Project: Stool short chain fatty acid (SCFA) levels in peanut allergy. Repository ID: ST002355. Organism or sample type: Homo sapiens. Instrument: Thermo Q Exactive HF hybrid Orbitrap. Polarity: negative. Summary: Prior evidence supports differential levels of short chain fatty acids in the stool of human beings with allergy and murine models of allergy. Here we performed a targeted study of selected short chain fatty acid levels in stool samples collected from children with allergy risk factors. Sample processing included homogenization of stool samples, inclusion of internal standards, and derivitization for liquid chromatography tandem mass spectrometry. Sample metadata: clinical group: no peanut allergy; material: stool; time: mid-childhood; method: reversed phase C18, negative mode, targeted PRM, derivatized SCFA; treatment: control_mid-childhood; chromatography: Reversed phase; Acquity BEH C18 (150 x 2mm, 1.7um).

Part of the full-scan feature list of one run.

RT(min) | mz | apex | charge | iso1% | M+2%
7.06 | 272.0902 | 2.2e4 | - | - | -
7.06 | 266.1160 | 2.2e4 | - | - | -
7.06 | 286.0947 | 2.2e4 | - | - | -
7.06 | 162.0493 | 2.1e4 | - | - | -
7.06 | 161.0347 | 2.1e4 | - | - | -
7.06 | 169.0722 | 2.1e4 | - | - | -
7.06 | 314.1373 | 2.0e4 | - | - | -
7.06 | 308.1267 | 2.0e4 | - | - | -
7.06 | 178.0807 | 1.9e4 | - | - | -
7.06 | 188.0651 | 1.9e4 | - | - | -
7.06 | 156.9745 | 1.9e4 | - | - | -
7.06 | 274.1058 | 1.9e4 | - | - | -
7.06 | 313.1168 | 1.9e4 | - | - | -
7.06 | 292.8723 | 1.8e4 | - | - | -
7.06 | 299.1262 | 1.8e4 | - | - | -
7.06 | 186.0434 | 1.7e4 | - | - | -
7.06 | 323.1374 | 1.7e4 | - | - | -
7.06 | 205.8667 | 1.7e4 | - | - | -
7.06 | 268.0841 | 1.7e4 | - | - | -
7.06 | 178.0247 | 1.7e4 | - | - | -
7.06 | 206.0334 | 1.6e4 | - | - | -
7.07 | 213.0551 | 3.0e4 | - | - | -
7.07 | 167.0646 | 1.9e4 | - | - | -
7.07 | 189.9233 | 1.9e4 | - | - | -
7.07 | 205.0839 | 1.9e4 | - | - | -
7.07 | 291.8837 | 1.7e4 | - | - | -
7.07 | 268.8798 | 1.6e4 | - | - | -
7.07 | 182.9210 | 4.7e4 | - | - | -
7.07 | 259.0010 | 3.5e4 | - | - | -
7.07 | 227.7932 | 1.8e4 | - | - | -
7.08 | 238.0731 | 2.9e4 | - | - | -
7.08 | 284.1266 | 2.1e4 | - | - | -
7.08 | 222.0881 | 1.9e4 | - | - | -
7.08 | 248.8998 | 1.8e4 | - | - | -
7.08 | 203.8686 | 1.4e4 | - | - | -
7.08 | 163.9404 | 1.4e4 | - | - | -
7.08 | 275.8797 | 3.2e4 | - | - | -
7.08 | 237.9301 | 3.0e4 | - | - | -
7.08 | 271.0686 | 2.1e4 | - | - | -
7.08 | 204.9424 | 1.3e4 | - | - | -
